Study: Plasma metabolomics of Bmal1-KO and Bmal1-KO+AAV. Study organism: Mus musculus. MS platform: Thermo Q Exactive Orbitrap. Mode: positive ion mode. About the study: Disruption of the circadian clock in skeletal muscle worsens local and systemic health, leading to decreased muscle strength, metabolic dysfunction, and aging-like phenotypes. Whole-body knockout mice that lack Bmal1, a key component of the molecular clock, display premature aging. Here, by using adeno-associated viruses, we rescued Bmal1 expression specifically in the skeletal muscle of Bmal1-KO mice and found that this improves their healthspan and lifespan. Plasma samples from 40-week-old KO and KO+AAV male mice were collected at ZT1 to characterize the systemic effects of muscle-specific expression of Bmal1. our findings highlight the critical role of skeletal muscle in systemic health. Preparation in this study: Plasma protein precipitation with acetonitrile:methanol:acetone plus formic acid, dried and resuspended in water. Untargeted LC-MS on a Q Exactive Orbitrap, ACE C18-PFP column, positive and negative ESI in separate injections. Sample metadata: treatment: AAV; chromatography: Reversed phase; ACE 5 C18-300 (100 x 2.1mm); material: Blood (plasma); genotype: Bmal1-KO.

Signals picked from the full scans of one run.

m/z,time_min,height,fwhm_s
322.805,0.73,3.1e5,1
608.645,0.73,2.9e5,2
452.744,0.73,2.9e5,2
632.564,0.73,2.8e5,1
582.639,0.73,2.7e5,2
640.596,0.73,2.5e5,1
568.660,0.73,2.4e5,2
682.579,0.73,2.1e5,1
326.804,0.73,2.0e5,2
564.665,0.73,2.0e5,2
602.610,0.73,1.9e5,1
486.694,0.73,1.8e5,2
666.603,0.73,1.8e5,2
800.490,0.73,1.7e5,1
118.889,0.73,1.7e5,2
668.600,0.73,1.7e5,2
502.669,0.73,1.7e5,1
716.525,0.73,1.6e5,1
544.653,0.73,1.6e5,2
518.647,0.73,1.6e5,2
344.775,0.73,1.6e5,2
580.641,0.73,1.5e5,1
628.615,0.73,1.3e5,1
660.569,0.73,1.3e5,1
774.486,0.73,1.2e5,1
818.460,0.73,1.2e5,1
356.755,0.73,1.1e6,2
414.713,0.73,1.1e6,2
440.716,0.73,9.0e5,2
314.770,0.73,8.9e5,2
312.773,0.73,8.0e5,2
100.917,0.73,8.0e5,3
372.729,0.73,7.9e5,2
354.758,0.73,7.6e5,2
300.794,0.73,7.5e5,2
382.758,0.73,7.0e5,2
432.685,0.73,6.9e5,2
412.716,0.73,6.7e5,2
358.752,0.73,6.2e5,2
474.669,0.73,6.1e5,2
456.695,0.73,6.0e5,2
400.736,0.73,5.7e5,2
380.760,0.73,5.7e5,2
370.732,0.73,5.5e5,2
472.672,0.73,5.5e5,2
396.742,0.73,5.3e5,2
458.693,0.73,5.0e5,2
488.646,0.73,4.8e5,2
540.659,0.73,4.7e5,2
490.643,0.73,4.7e5,2
500.672,0.73,4.3e5,2
454.697,0.73,3.7e5,2
418.707,0.73,3.6e5,2
514.652,0.73,3.4e5,2
532.627,0.73,3.3e5,2
556.633,0.73,3.2e5,2
470.674,0.73,3.2e5,2
598.616,0.73,3.2e5,2
526.681,0.73,3.2e5,2
558.630,0.73,3.1e5,2
530.629,0.73,3.1e5,2
496.677,0.73,3.1e5,2
516.650,0.73,3.0e5,2
506.707,0.73,2.6e5,2
624.620,0.73,2.5e5,2
584.638,0.73,2.4e5,2
642.593,0.73,2.4e5,2
658.570,0.73,2.2e5,1
336.014,0.73,2.2e5,1
538.660,0.73,2.1e5,2
444.711,0.73,2.1e5,2
360.750,0.73,2.0e5,2
588.585,0.73,2.0e5,1
554.635,0.73,2.0e5,2
522.685,0.73,2.0e5,2
460.690,0.73,1.9e5,2
674.546,0.73,1.9e5,2
376.724,0.73,1.8e5,1
618.586,0.73,1.8e5,1
534.623,0.73,1.8e5,1
181.961,0.73,1.7e5,2
684.575,0.73,1.7e5,1
512.654,0.73,1.7e5,2
260.807,0.73,1.6e5,2
646.541,0.73,1.6e5,1
528.631,0.73,1.5e5,2
672.548,0.73,1.5e5,1
732.503,0.73,1.4e5,1
758.508,0.73,1.4e5,1
816.466,0.73,1.3e5,1
544.606,0.73,1.2e5,1
644.590,0.73,1.2e5,1
258.808,0.74,1.1e6,2
416.710,0.74,8.0e5,2
428.690,0.74,4.9e5,2
374.726,0.74,4.6e5,2
316.767,0.74,4.4e5,2
120.003,0.74,4.3e5,2
135.977,0.74,4.0e5,2
180.882,0.74,3.8e5,2
284.001,0.74,3.4e5,1
192.998,0.74,2.9e5,2
233.986,0.74,2.9e5,1
546.604,0.74,2.8e5,2
434.682,0.74,2.8e5,2
351.988,0.74,2.7e5,1
630.566,0.74,2.6e5,1
299.975,0.74,2.6e5,1
572.609,0.74,2.5e5,2
574.607,0.74,2.5e5,2
262.757,0.74,2.4e5,2
562.578,0.74,2.4e5,1
606.560,0.74,2.3e5,2
268.027,0.74,2.0e5,1
648.540,0.74,2.0e5,1
79.990,0.74,1.8e5,4
182.880,0.74,1.8e5,2
560.627,0.74,1.8e5,2
700.550,0.74,1.7e5,1
690.519,0.74,1.7e5,1
742.534,0.74,1.6e5,1
634.561,0.74,1.5e5,1
576.603,0.74,1.5e5,1
698.553,0.74,1.5e5,1
84.912,0.74,1.4e5,2
650.538,0.74,1.3e5,1
832.441,0.74,1.3e5,1
430.688,0.74,8.8e5,2
248.781,0.74,6.7e5,2
260.760,0.74,2.0e5,2
656.572,0.74,1.8e5,1
548.602,0.74,3.1e5,2
236.079,0.74,2.4e5,2
486.649,0.74,2.4e5,1
492.640,0.74,2.3e5,1
550.598,0.74,1.9e5,1
566.574,0.74,1.6e5,2
608.556,0.74,1.5e5,1
250.778,0.74,1.3e5,2
188.825,0.75,7.9e5,2
320.716,0.75,6.6e5,2
322.713,0.75,4.0e5,2
318.718,0.75,4.0e5,2
564.578,0.75,2.4e5,2
622.536,0.75,2.4e5,2
624.533,0.75,1.9e5,1
620.537,0.75,1.6e5,1
409.055,0.75,1.4e5,4
324.710,0.75,1.3e5,1
346.726,0.75,1.1e6,1
464.640,0.75,1.1e6,1
362.700,0.75,1.1e6,1
462.643,0.75,1.0e6,1
478.617,0.75,9.7e5,1
186.828,0.75,9.6e5,2
480.614,0.75,9.4e5,1
174.848,0.75,9.3e5,3
348.723,0.75,7.8e5,2
232.807,0.75,7.7e5,3
402.687,0.75,7.6e5,1
538.573,0.75,7.6e5,1
364.697,0.75,7.1e5,2
448.664,0.75,6.9e5,2
522.599,0.75,6.9e5,1
408.679,0.75,6.8e5,1
446.666,0.75,6.7e5,2
424.653,0.75,6.7e5,1
344.728,0.75,6.6e5,1
438.630,0.75,6.6e5,1
292.762,0.75,6.0e5,2
482.611,0.75,5.8e5,1
466.638,0.75,5.7e5,1
76.040,0.75,5.5e5,2
418.661,0.75,5.4e5,1
436.633,0.75,5.4e5,1
520.601,0.75,5.3e5,1
360.703,0.75,4.9e5,2
308.736,0.75,4.8e5,2
596.530,0.75,4.7e5,1
276.788,0.75,4.7e5,2
496.589,0.75,4.6e5,1
536.575,0.75,4.6e5,1
392.705,0.75,4.5e5,1
494.590,0.75,4.5e5,1
554.547,0.75,4.5e5,1
378.674,0.75,4.5e5,1
476.620,0.75,4.3e5,1
172.000,0.75,4.0e5,1
506.621,0.75,4.0e5,2
524.596,0.75,3.9e5,1
598.528,0.75,3.8e5,1
552.549,0.75,3.7e5,1
460.647,0.75,3.7e5,1
498.586,0.75,3.7e5,1
504.623,0.75,3.6e5,2
450.661,0.75,3.6e5,2
556.544,0.75,3.5e5,1
612.505,0.75,3.4e5,1
654.490,0.75,3.4e5,1
334.747,0.75,3.2e5,1
380.671,0.75,3.1e5,2
594.533,0.75,3.1e5,1
614.503,0.75,3.1e5,1
366.694,0.75,3.0e5,1
580.556,0.75,3.0e5,1
508.619,0.75,2.9e5,2
656.487,0.75,2.9e5,1
440.626,0.75,2.8e5,1
578.559,0.75,2.8e5,1
638.514,0.75,2.7e5,1
410.676,0.75,2.6e5,1
426.650,0.75,2.6e5,1
670.463,0.75,2.5e5,1
468.635,0.75,2.5e5,1
542.566,0.75,2.5e5,1
434.635,0.75,2.4e5,1
534.578,0.75,2.3e5,1
640.511,0.75,2.3e5,1
610.507,0.75,2.3e5,1
128.031,0.75,2.2e5,1
376.677,0.75,2.2e5,1
652.491,0.75,2.2e5,1
190.822,0.75,2.2e5,2
209.956,0.75,2.2e5,1
452.606,0.75,2.2e5,1
526.592,0.75,1.8e5,1
305.869,0.75,1.7e5,1
512.563,0.75,1.6e5,1
379.803,0.75,1.6e5,2
145.984,0.75,1.5e5,2
165.975,0.75,1.2e5,1
187.937,0.75,1.2e5,1
254.824,0.75,1.1e6,1
388.710,0.75,1.0e6,1
109.076,0.75,8.4e5,1
390.707,0.75,7.9e5,1
332.749,0.75,7.7e5,1
328.755,0.75,7.1e5,1
258.817,0.75,7.0e5,1
112.087,0.75,6.0e5,1
157.073,0.75,5.9e5,1
106.050,0.75,5.8e5,2
386.712,0.75,5.1e5,1
540.570,0.75,4.6e5,1
158.874,0.75,3.6e5,3
203.931,0.75,3.2e5,2
165.987,0.75,3.0e5,2
350.720,0.75,3.0e5,1
142.900,0.75,3.0e5,3
582.554,0.75,2.7e5,1
493.722,0.75,2.5e5,1
150.013,0.75,2.3e5,2
421.787,0.75,2.0e5,1
103.123,0.75,1.7e5,1
177.024,0.75,1.6e5,2
347.854,0.75,1.5e5,1
616.498,0.75,1.3e5,1
393.778,0.75,1.3e5,1
118.086,0.75,1.1e6,1
184.108,0.75,1.0e6,1
129.102,0.75,8.8e5,1
191.138,0.75,7.0e5,1
191.102,0.75,6.8e5,2
259.892,0.75,5.9e5,2
200.859,0.75,5.2e5,3
377.806,0.75,4.3e5,2
112.037,0.75,4.3e5,1
361.831,0.75,4.1e5,2
231.937,0.75,3.4e5,2
149.993,0.75,3.2e5,1
159.112,0.75,3.0e5,1
508.819,0.75,2.9e5,1
289.897,0.75,2.7e5,3
512.812,0.75,2.5e5,1
435.764,0.75,2.4e5,1
224.112,0.75,2.4e5,2
176.115,0.75,2.3e5,1
333.823,0.75,1.9e5,1
492.844,0.75,1.8e5,1
495.719,0.75,1.8e5,1
275.920,0.75,1.7e5,2
234.804,0.75,1.7e5,2
479.745,0.75,1.7e5,1
451.738,0.75,1.7e5,1
491.724,0.75,1.7e5,1
551.680,0.75,1.6e5,1
511.693,0.75,1.5e5,1
509.696,0.75,1.5e5,1
176.147,0.75,1.4e5,1
243.918,0.76,1.1e6,2
278.981,0.76,9.9e5,1
378.924,0.76,6.7e5,1
303.873,0.76,6.5e5,2
392.901,0.76,5.9e5,1
227.943,0.76,5.7e5,2
359.834,0.76,4.3e5,1
187.956,0.76,4.1e5,2
319.847,0.76,4.0e5,2
273.923,0.76,4.0e5,2
375.808,0.76,3.6e5,2
510.815,0.76,3.6e5,1
287.898,0.76,3.3e5,2
396.895,0.76,2.9e5,1
229.940,0.76,2.7e5,1
261.889,0.76,2.6e5,2
280.946,0.76,2.4e5,1
380.921,0.76,2.4e5,1
345.857,0.76,2.3e5,1
363.829,0.76,2.2e5,1
526.789,0.76,2.0e5,1
343.861,0.76,1.9e5,1
91.054,0.76,1.8e5,1
153.090,0.76,1.4e5,3
336.940,0.76,1.0e6,1
301.877,0.76,8.7e5,2
155.042,0.76,7.6e5,2
376.928,0.76,6.9e5,1
222.988,0.76,6.8e5,2
215.964,0.76,6.7e5,3
394.899,0.76,6.2e5,1
285.903,0.76,5.5e5,1
317.849,0.76,5.2e5,2
245.914,0.76,5.1e5,2
164.029,0.76,4.9e5,1
180.003,0.76,4.2e5,1
115.075,0.76,3.6e5,3
266.970,0.76,2.9e5,1
153.127,0.76,2.5e5,3
423.980,0.76,2.5e5,1
306.957,0.76,2.5e5,1
121.065,0.76,2.4e5,2
410.003,0.76,2.3e5,1
419.790,0.76,2.2e5,1
129.127,0.76,1.9e5,2
73.065,0.76,1.8e5,3
291.894,0.76,1.7e5,1
133.061,0.76,6.5e5,2
264.972,0.76,6.3e5,2
123.044,0.76,5.4e5,3
248.999,0.76,5.2e5,1
408.007,0.76,4.8e5,1
322.930,0.76,3.8e5,1
316.981,0.76,3.0e5,1
332.955,0.76,2.7e5,1
499.031,0.76,2.7e5,1
257.948,0.76,2.6e5,4
171.981,0.76,2.3e5,1
443.071,0.76,2.0e5,3
233.026,0.76,1.8e5,2
128.017,0.77,8.6e5,2
84.081,0.77,7.7e5,3
441.073,0.77,6.2e5,1
184.072,0.77,4.7e5,2
372.101,0.77,3.2e5,1
256.102,0.77,3.2e5,1
108.011,0.77,3.0e5,2
189.935,0.77,2.2e5,2
328.065,0.77,7.5e5,2
288.073,0.77,6.0e5,1
98.984,0.77,3.3e5,1
386.122,0.77,3.2e5,3
221.152,0.77,3.2e5,2
155.106,0.77,3.0e5,3
215.070,0.77,2.9e5,1
225.121,0.77,2.7e5,2
81.070,0.77,2.3e5,1
159.137,0.77,2.1e5,1
103.076,0.77,1.7e5,1
101.071,0.77,9.9e5,2
204.086,0.77,9.0e5,2
180.086,0.78,1.1e6,2
81.034,0.78,1.1e6,2
74.061,0.78,8.2e5,2
168.065,0.78,5.8e5,2
271.081,0.78,5.1e5,1
101.060,0.78,4.9e5,3
73.029,0.78,4.7e5,2
168.005,0.78,4.5e5,2
106.086,0.78,4.3e5,1
83.061,0.78,4.1e5,3
99.081,0.78,3.9e5,2
129.091,0.78,3.0e5,2
171.089,0.78,2.7e5,2
290.076,0.78,2.7e5,2
115.112,0.78,2.5e5,1
71.050,0.78,1.3e5,2
115.039,0.78,1.1e6,2
87.044,0.78,1.1e6,2
91.039,0.78,1.1e6,2
103.039,0.78,1.1e6,2
117.055,0.78,9.3e5,2
289.091,0.78,8.7e5,1
247.058,0.78,7.5e5,1
119.034,0.78,7.5e5,2
89.060,0.78,2.9e5,1
349.121,0.78,2.8e5,1
129.054,0.78,2.7e5,1
101.023,0.78,2.6e5,2
113.060,0.78,2.6e5,1
133.049,0.78,2.5e5,1
